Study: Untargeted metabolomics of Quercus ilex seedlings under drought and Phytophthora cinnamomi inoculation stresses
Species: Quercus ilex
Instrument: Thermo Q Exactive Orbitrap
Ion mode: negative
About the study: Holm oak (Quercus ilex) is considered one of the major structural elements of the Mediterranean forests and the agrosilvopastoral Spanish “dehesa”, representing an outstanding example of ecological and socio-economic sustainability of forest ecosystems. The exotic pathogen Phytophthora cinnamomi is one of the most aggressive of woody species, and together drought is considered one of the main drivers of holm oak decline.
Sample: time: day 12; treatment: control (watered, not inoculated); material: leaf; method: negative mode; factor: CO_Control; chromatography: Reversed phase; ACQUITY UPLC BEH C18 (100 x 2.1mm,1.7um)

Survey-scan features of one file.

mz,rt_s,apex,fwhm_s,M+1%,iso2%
130.9440,459,9.5e6,21,1,-
443.1531,460,7.7e6,3,20,4
509.1659,460,2.9e6,3,22,-
112.9815,460,2.6e6,11,-,-
635.1401,460,2.2e6,3,-,-
577.2108,460,2.3e6,3,29,-
711.3954,460,1.3e6,3,36,12
537.2173,461,1.0e6,6,27,-
400.9332,461,9.6e5,3,-,-
443.2283,461,2.2e6,4,28,-
637.2110,461,2.7e6,3,29,8
511.2143,461,1.6e6,3,30,-
461.2391,462,2.9e6,3,24,-
477.1764,462,1.1e6,3,26,-
563.2348,462,1.5e6,3,29,-
91.0036,462,4.4e6,25,-,-
529.2263,462,1.0e6,4,27,-
577.2861,463,5.4e6,5,29,-
549.2549,463,1.9e6,3,24,37
645.2735,463,1.1e6,5,39,-
563.3071,463,8.4e5,4,28,-
567.3381,464,4.8e6,4,27,-
635.3258,464,2.0e6,4,33,-
551.1740,464,1.9e6,3,25,-
209.0816,464,1.2e6,4,-,-
553.2862,464,1.0e6,4,-,-
521.3321,464,2.1e6,3,-,-
561.2922,464,1.8e6,6,33,-
523.2388,465,2.1e6,3,26,-
495.1870,465,5.5e6,4,-,-
609.1800,465,9.1e5,4,31,-
473.2728,465,4.1e6,4,23,-
537.2910,465,8.6e5,3,27,-
113.9887,465,8.5e6,5,-,-
315.1811,465,1.1e6,3,-,-
405.2854,466,5.6e6,4,24,-
496.1904,466,1.6e6,4,-,-
491.2315,466,1.2e6,3,36,-
271.1550,466,1.2e6,3,-,-
569.2235,466,7.9e6,3,29,7
